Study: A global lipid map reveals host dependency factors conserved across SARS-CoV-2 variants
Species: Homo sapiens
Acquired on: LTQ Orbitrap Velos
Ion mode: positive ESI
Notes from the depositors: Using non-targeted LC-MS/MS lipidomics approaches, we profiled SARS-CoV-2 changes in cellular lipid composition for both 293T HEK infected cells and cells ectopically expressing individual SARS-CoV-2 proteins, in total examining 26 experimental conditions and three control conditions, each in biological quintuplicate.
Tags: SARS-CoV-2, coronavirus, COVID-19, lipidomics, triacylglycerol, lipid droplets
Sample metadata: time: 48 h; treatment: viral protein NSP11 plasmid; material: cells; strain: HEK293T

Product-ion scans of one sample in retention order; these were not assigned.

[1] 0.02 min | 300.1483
79.0440 (0.06)
85.0612 (0.07)
95.1340 (0.29)
105.9898 (0.06)
110.0458 (0.11)
117.0682 (0.17)
153.1066 (0.15)
158.0277 (0.19)
185.1047 (0.15)
199.2090 (0.32)
215.0970 (0.04)
225.2837 (0.21)
236.0605 (0.51)
241.2383 (0.07)
269.9821 (0.14)
283.3085 (1.00)

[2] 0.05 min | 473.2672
132.9890 (0.21)
166.9182 (0.09)
181.0243 (0.02)
228.2848 (0.20)
262.9166 (0.34)
315.0870 (0.06)
315.7643 (0.26)
360.2759 (0.15)
375.3545 (0.92)
385.3680 (0.33)
386.3383 (0.09)
391.0819 (0.58)
401.1764 (0.63)
405.4977 (0.14)
412.8872 (0.38)
415.2702 (0.38)
417.4973 (0.58)
430.3920 (0.20)
455.1290 (0.15)
455.7795 (0.33)
464.9186 (1.00)

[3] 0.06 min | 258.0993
91.0548 (0.02)
141.1632 (0.02)
147.9809 (0.02)
177.7884 (0.02)
258.0973 (1.00)

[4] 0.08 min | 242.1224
59.9581 (0.12)
156.1425 (0.07)
158.1440 (0.18)
160.1569 (0.05)
182.2056 (0.07)
183.0321 (0.05)
184.0423 (0.02)
207.2520 (0.17)
214.2043 (0.08)
223.1526 (0.25)
224.1816 (1.00)
225.1491 (0.51)

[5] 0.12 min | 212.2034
136.1566 (1.00)
141.1434 (0.95)
171.0892 (0.18)
180.1846 (0.35)
195.2006 (0.84)

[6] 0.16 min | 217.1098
59.0638 (0.03)
85.0694 (0.07)
121.0633 (0.10)
130.0019 (0.03)
155.0840 (0.25)
157.1450 (0.07)
158.0555 (0.21)
173.0144 (0.52)
199.1772 (1.00)

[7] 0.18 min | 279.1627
100.0114 (0.82)
120.0253 (0.74)
148.9813 (0.84)
149.0247 (1.00)
214.9857 (0.82)
220.0431 (0.87)
261.9633 (0.76)

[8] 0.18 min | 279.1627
94.9967 (0.07)
108.9969 (0.21)
110.0801 (0.06)
131.0833 (0.10)
137.1366 (0.29)
148.9713 (0.15)
161.1496 (0.10)
194.9297 (0.09)
204.9869 (1.00)
219.2422 (0.06)
221.0986 (0.24)
223.0464 (0.03)
233.2414 (0.17)
235.2253 (0.14)
237.2653 (0.09)
251.1708 (0.08)
256.8649 (0.35)
261.3180 (0.81)

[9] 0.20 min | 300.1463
99.1035 (0.05)
123.0925 (0.11)
147.1778 (0.15)
203.1891 (0.05)
212.2061 (0.07)
214.8915 (0.08)
226.2711 (0.13)
232.8314 (0.08)
243.2816 (0.06)
253.1925 (0.06)
265.0368 (0.12)
268.3142 (0.57)
280.2615 (0.15)
281.2663 (0.05)
282.3066 (1.00)
283.3090 (0.62)

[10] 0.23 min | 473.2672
128.9680 (0.06)
178.1057 (0.14)
193.1712 (0.04)
227.0838 (0.34)
266.7983 (0.26)
281.1573 (0.14)
285.0631 (0.40)
315.1012 (0.08)
319.3972 (0.23)
347.0383 (0.12)
357.1923 (0.10)
390.9831 (1.00)
413.1830 (0.42)
414.1521 (0.12)
429.0547 (0.42)
438.3509 (0.35)
455.0747 (0.29)
456.5096 (0.57)

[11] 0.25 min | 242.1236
139.0938 (0.13)
156.1962 (0.20)
182.0368 (0.20)
183.2141 (0.62)
224.2268 (1.00)
225.2674 (0.67)

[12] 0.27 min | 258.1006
97.1086 (0.02)
153.9275 (0.01)
207.9253 (0.02)
214.9263 (0.02)
227.1934 (0.02)
258.0977 (1.00)

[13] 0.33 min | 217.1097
100.1035 (0.03)
101.1040 (0.02)
111.0453 (0.07)
129.9802 (0.02)
155.0709 (0.23)
173.0815 (0.18)
199.0976 (0.04)
217.1079 (1.00)

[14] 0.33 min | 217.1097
89.0990 (0.04)
111.0918 (0.05)
127.1639 (0.16)
129.0831 (0.08)
141.1643 (0.06)
147.0539 (0.03)
155.0122 (0.80)
173.0975 (1.00)
199.1521 (0.78)

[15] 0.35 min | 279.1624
71.0230 (0.05)
111.1283 (0.03)
123.0115 (0.09)
137.1178 (0.03)
143.1658 (0.06)
149.0173 (0.37)
165.0339 (0.12)
167.0057 (0.06)
197.1903 (0.01)
205.1092 (1.00)
217.1628 (0.05)
219.1772 (0.10)
221.0448 (0.18)
233.1664 (0.12)
237.2855 (0.04)
251.0574 (0.12)
261.2134 (0.69)

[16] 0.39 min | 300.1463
67.0239 (0.05)
72.0932 (0.18)
169.0283 (0.12)
188.1712 (0.11)
227.1904 (0.19)
240.1071 (0.03)
240.8783 (0.28)
242.1310 (0.11)
251.7282 (0.03)
259.0492 (0.07)
268.3000 (0.55)
273.2353 (0.03)
281.1998 (0.16)
283.2108 (1.00)

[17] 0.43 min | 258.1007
100.0395 (0.02)
115.9857 (0.02)
160.8429 (0.02)
237.8182 (0.02)
258.0975 (1.00)

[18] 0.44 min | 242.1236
86.1210 (0.07)
123.0641 (0.09)
156.1378 (0.07)
195.1607 (0.12)
198.1702 (0.07)
224.2111 (0.46)
225.1841 (1.00)

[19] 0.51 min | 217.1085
111.0449 (0.08)
155.0715 (0.25)
173.0817 (0.20)
199.0977 (0.05)
217.1078 (1.00)

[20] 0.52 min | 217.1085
111.1065 (0.09)
115.1466 (0.09)
143.0902 (0.08)
155.1148 (1.00)
156.1102 (0.04)
173.0754 (0.94)
199.1505 (0.45)

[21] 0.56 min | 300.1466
102.0181 (0.13)
122.1172 (0.04)
123.1273 (0.11)
137.9546 (0.02)
184.0688 (0.18)
207.2502 (0.20)
215.1895 (0.02)
240.1857 (0.07)
240.9506 (0.09)
242.0921 (0.14)
243.2314 (0.07)
246.1604 (0.02)
263.2370 (0.04)
268.3008 (0.54)
269.2968 (0.29)
283.2669 (1.00)

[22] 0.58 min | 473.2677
137.0826 (0.52)
217.2144 (0.16)
240.2103 (0.35)
240.9974 (0.19)
267.2614 (0.82)
278.2556 (0.44)
295.2946 (0.63)
299.0644 (0.17)
315.0471 (0.34)
322.2508 (0.12)
323.1205 (0.14)
332.9680 (0.14)
357.1624 (0.44)
358.9437 (0.61)
391.0812 (0.73)
404.9243 (0.49)
413.0531 (1.00)
415.1160 (0.13)
430.0481 (0.31)
454.2338 (0.55)
455.2438 (0.91)
456.2881 (0.85)

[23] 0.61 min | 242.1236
81.0493 (0.04)
83.9742 (0.15)
112.0065 (0.13)
142.1119 (0.66)
160.1747 (0.31)
168.2111 (0.58)
207.1579 (0.65)
224.2658 (1.00)
225.2029 (0.83)

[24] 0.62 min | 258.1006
123.1295 (0.02)
258.0972 (1.00)

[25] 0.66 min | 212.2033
57.9978 (0.06)
86.0473 (0.43)
123.0943 (0.08)
136.1161 (1.00)
140.1642 (0.29)
141.1364 (0.05)
150.1608 (0.10)
178.2278 (0.20)
179.1020 (0.11)
184.8150 (0.13)
192.8923 (0.33)
194.1417 (0.99)
195.1460 (0.44)

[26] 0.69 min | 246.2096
105.0134 (0.40)
185.0886 (0.14)
228.2227 (1.00)
229.1036 (0.38)
231.2126 (0.14)

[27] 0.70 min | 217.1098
129.1343 (0.51)
130.0425 (0.16)
135.1645 (0.07)
143.1198 (0.05)
147.1073 (0.08)
155.1863 (1.00)
158.0549 (0.12)
173.0492 (0.73)
199.2073 (0.82)

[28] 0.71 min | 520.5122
123.0389 (0.01)
198.0866 (0.01)
236.1084 (0.02)
256.3115 (0.03)
264.2489 (0.19)
280.2539 (0.11)
282.3439 (0.03)
380.0338 (0.02)
387.9080 (0.01)
404.9244 (0.02)
477.2826 (0.01)
485.1493 (0.01)
490.5330 (0.08)
502.4482 (1.00)
503.3194 (0.22)
504.2126 (0.02)

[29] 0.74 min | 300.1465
79.0967 (0.09)
86.1172 (0.07)
116.0624 (0.10)
138.1000 (0.03)
184.2321 (0.02)
231.9133 (0.04)
240.7265 (0.08)
243.2466 (0.16)
269.1641 (0.10)
271.3367 (0.02)
281.1755 (0.03)
282.3035 (1.00)

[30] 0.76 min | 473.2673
195.0924 (0.48)
241.1005 (0.08)
243.1715 (0.29)
293.1796 (0.80)
295.2785 (0.42)
321.2580 (0.26)
331.0343 (0.19)
340.7374 (0.14)
351.1451 (0.29)
385.2906 (0.34)
388.1757 (0.37)
389.3600 (0.26)
391.0795 (0.14)
401.1011 (0.39)
405.0479 (0.54)
413.1721 (1.00)
415.0578 (0.39)
429.3637 (0.81)
441.2603 (0.21)
452.8268 (0.19)
455.3856 (0.75)
456.2223 (0.45)

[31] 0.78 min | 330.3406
114.9845 (0.01)
128.9542 (0.01)
131.9515 (0.01)
174.8991 (0.01)
178.8686 (0.01)
183.1960 (0.01)
186.0588 (0.03)
269.2673 (0.02)
330.3384 (1.00)

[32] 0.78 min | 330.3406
73.0397 (0.35)
138.0880 (0.11)
175.0615 (0.23)
186.1335 (0.10)
187.1632 (0.09)
229.1353 (0.06)
248.0328 (0.31)
248.9558 (0.06)
252.0323 (0.11)
253.1485 (0.55)
253.9586 (0.10)
256.1614 (1.00)
272.1487 (0.18)
299.2686 (0.18)
311.7951 (0.06)
313.2280 (0.27)

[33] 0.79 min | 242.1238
100.9922 (0.01)
123.9337 (0.01)
126.1121 (0.01)
190.9480 (0.01)
197.7645 (0.02)
214.1663 (0.01)
216.9621 (0.01)
231.2511 (0.01)
242.1220 (1.00)

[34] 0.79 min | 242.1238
113.1341 (0.12)
122.9854 (0.04)
140.1217 (0.07)
178.0048 (0.05)
184.1228 (0.13)
185.1193 (0.05)
207.1740 (0.27)
224.0615 (1.00)
225.1719 (0.48)

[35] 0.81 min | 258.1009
126.9483 (0.02)
131.1252 (0.02)
190.1018 (0.02)
258.0973 (1.00)

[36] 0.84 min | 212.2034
94.0279 (0.05)
114.1125 (0.08)
122.0308 (0.10)
141.1515 (0.26)
150.1619 (0.20)
152.1196 (0.67)
153.1588 (0.15)
155.1352 (0.11)
177.9464 (0.04)
194.2498 (0.25)
195.2393 (1.00)

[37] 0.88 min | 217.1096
85.0410 (0.01)
89.1069 (0.19)
155.1071 (1.00)
157.9579 (0.08)
159.1315 (0.06)
161.0693 (0.08)
173.1724 (0.58)
197.8591 (0.05)
199.2224 (0.64)
200.1111 (0.04)

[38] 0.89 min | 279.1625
95.1164 (0.01)
107.1394 (0.06)
119.0509 (0.05)
125.1293 (0.12)
137.0771 (0.04)
149.1489 (0.40)
151.1501 (0.02)
153.1378 (0.10)
205.2161 (1.00)
209.1882 (0.10)
221.0406 (0.02)
223.2431 (0.03)
237.9800 (0.03)
243.2705 (0.06)
261.3156 (0.36)
262.1221 (0.13)

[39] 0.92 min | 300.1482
95.1044 (0.08)
135.0342 (0.07)
226.1031 (0.06)
240.1971 (0.06)
241.3027 (0.18)
243.1396 (0.06)
283.3385 (1.00)

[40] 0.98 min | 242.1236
132.1200 (0.08)
135.1099 (0.50)
137.0688 (0.16)
170.0790 (0.20)
172.1589 (0.10)
225.1941 (1.00)

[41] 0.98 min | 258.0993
98.1229 (0.02)
160.0590 (0.02)
165.9039 (0.02)
197.0418 (0.02)
228.8449 (0.02)
245.9251 (0.02)
246.7185 (0.02)
258.0972 (1.00)

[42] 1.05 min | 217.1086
147.1252 (0.03)
155.1310 (0.41)
158.0560 (0.04)
173.0933 (1.00)
189.1841 (0.18)
199.1580 (0.54)
200.2047 (0.04)

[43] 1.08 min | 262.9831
105.0917 (0.40)
108.9649 (0.08)
119.1353 (0.06)
132.1302 (0.40)
137.1411 (0.09)
175.1790 (0.06)
189.2322 (0.09)
193.1137 (0.10)
205.0998 (0.09)
207.2223 (0.10)
214.1934 (0.05)
217.1205 (0.44)
235.2492 (0.12)
245.1706 (1.00)
246.1936 (0.21)

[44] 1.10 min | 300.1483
137.1600 (0.14)
139.1748 (0.02)
186.0507 (0.08)
203.1464 (0.03)
227.0367 (0.07)
240.1935 (0.11)
259.1886 (0.05)
265.3141 (0.15)
268.3001 (0.67)
282.1115 (0.06)
283.1847 (1.00)

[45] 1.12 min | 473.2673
216.1881 (0.71)
268.9457 (0.35)
309.3511 (0.22)
313.2919 (0.26)
325.2364 (0.81)
341.3652 (0.57)
357.0140 (0.63)
368.4057 (0.79)
384.1179 (0.22)
385.2665 (0.54)
387.9489 (0.53)
389.1434 (0.34)
398.4491 (0.42)
399.3087 (0.49)
403.1321 (0.29)
415.3004 (1.00)
427.4210 (0.31)
429.0068 (0.53)
430.1418 (0.40)
431.0859 (0.32)
438.8519 (0.33)
456.5049 (0.22)

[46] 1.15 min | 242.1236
111.0945 (0.03)
176.0705 (0.02)
182.0607 (0.02)
185.9973 (0.13)
197.1781 (0.02)
206.1166 (0.05)
207.2222 (0.19)
209.1967 (0.08)
224.2405 (0.66)
225.1779 (1.00)

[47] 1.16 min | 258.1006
214.1236 (0.02)
258.0976 (1.00)

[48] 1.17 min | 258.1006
142.1265 (0.12)
144.1841 (0.10)
145.1665 (0.15)
166.1681 (0.03)
198.0606 (0.10)
213.1703 (0.07)
214.2378 (1.00)

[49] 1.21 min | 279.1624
87.1202 (0.02)
117.1219 (0.04)
149.1082 (0.42)
161.1091 (0.04)
195.1428 (0.06)
203.2300 (0.05)
205.1116 (1.00)
205.8567 (0.05)
221.1706 (0.13)
250.2936 (0.03)
252.3080 (0.05)
261.3190 (0.11)

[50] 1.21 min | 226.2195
69.0751 (0.09)
100.1032 (0.05)
128.8747 (0.17)
136.0886 (0.15)
150.1813 (0.32)
152.1211 (0.20)
167.2175 (0.90)
184.2307 (0.31)
193.2012 (0.19)
194.1118 (0.93)
208.1339 (1.00)
209.2223 (0.25)

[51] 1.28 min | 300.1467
82.9480 (0.02)
99.1289 (0.02)
149.1505 (0.02)
163.0393 (0.02)
205.1660 (0.03)
218.2049 (0.04)
240.2486 (0.08)
243.1950 (0.09)
254.3091 (0.02)
268.3206 (0.48)
282.2697 (0.73)
283.2598 (1.00)
284.0888 (0.06)

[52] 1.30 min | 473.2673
168.1749 (0.19)
253.2583 (0.18)
262.9944 (0.07)
279.6920 (0.14)
319.3782 (0.20)
321.2446 (0.36)
332.7577 (0.27)
357.2125 (0.19)
387.9884 (0.22)
388.9822 (0.07)
412.9709 (1.00)
454.3910 (0.13)
455.1702 (0.14)
456.1264 (0.05)

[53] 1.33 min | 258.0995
257.2681 (0.04)
258.0976 (1.00)
258.1229 (0.32)
258.2234 (0.09)
258.2822 (0.03)

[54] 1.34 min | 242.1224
100.9385 (0.01)
126.9132 (0.02)
139.9105 (0.02)
159.9344 (0.01)
160.9649 (0.01)
161.9028 (0.02)
207.1404 (0.01)
225.1504 (0.02)
229.1658 (0.02)
242.1222 (1.00)

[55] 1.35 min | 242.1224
81.0298 (0.16)
157.1043 (0.04)
162.1097 (0.30)
200.1367 (0.33)
207.1442 (0.54)
224.2167 (0.31)
225.1134 (1.00)

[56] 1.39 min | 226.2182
83.2518 (0.03)
86.2055 (0.13)
96.2345 (0.10)
122.2242 (0.08)
126.2083 (0.12)
136.4301 (0.08)
150.4354 (0.15)
152.1957 (0.47)
155.2758 (0.13)
166.2271 (0.43)
167.2237 (1.00)
168.2859 (0.10)
169.2702 (0.22)
192.2631 (0.55)
193.1162 (0.24)
194.3629 (0.28)
208.2470 (0.98)
209.3102 (0.63)

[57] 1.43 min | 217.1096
85.0975 (0.03)
104.9198 (0.03)
143.1057 (0.01)
155.1850 (0.62)
155.8207 (0.04)
158.1684 (0.05)
173.1728 (1.00)
199.2534 (0.88)
200.1250 (0.03)

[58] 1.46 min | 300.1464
102.0596 (0.11)
118.1355 (0.08)
128.0503 (0.02)
177.1814 (0.16)
185.1659 (0.05)
212.1607 (0.15)
214.9680 (0.13)
225.1931 (0.03)
254.1677 (0.27)
256.1893 (0.07)
259.1229 (0.03)
268.3079 (0.36)
269.2206 (0.41)
273.1796 (0.11)
274.0199 (0.20)
281.3256 (0.11)
282.3487 (0.89)
283.2206 (1.00)
283.8481 (0.06)

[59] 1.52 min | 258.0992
122.1650 (0.02)
142.8910 (0.02)
258.0975 (1.00)

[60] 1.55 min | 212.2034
138.0583 (0.35)
140.0119 (0.20)
152.0892 (0.07)
153.1257 (0.28)
166.1906 (0.15)
170.1740 (0.10)
178.0460 (0.22)
194.1515 (1.00)
195.1968 (0.27)
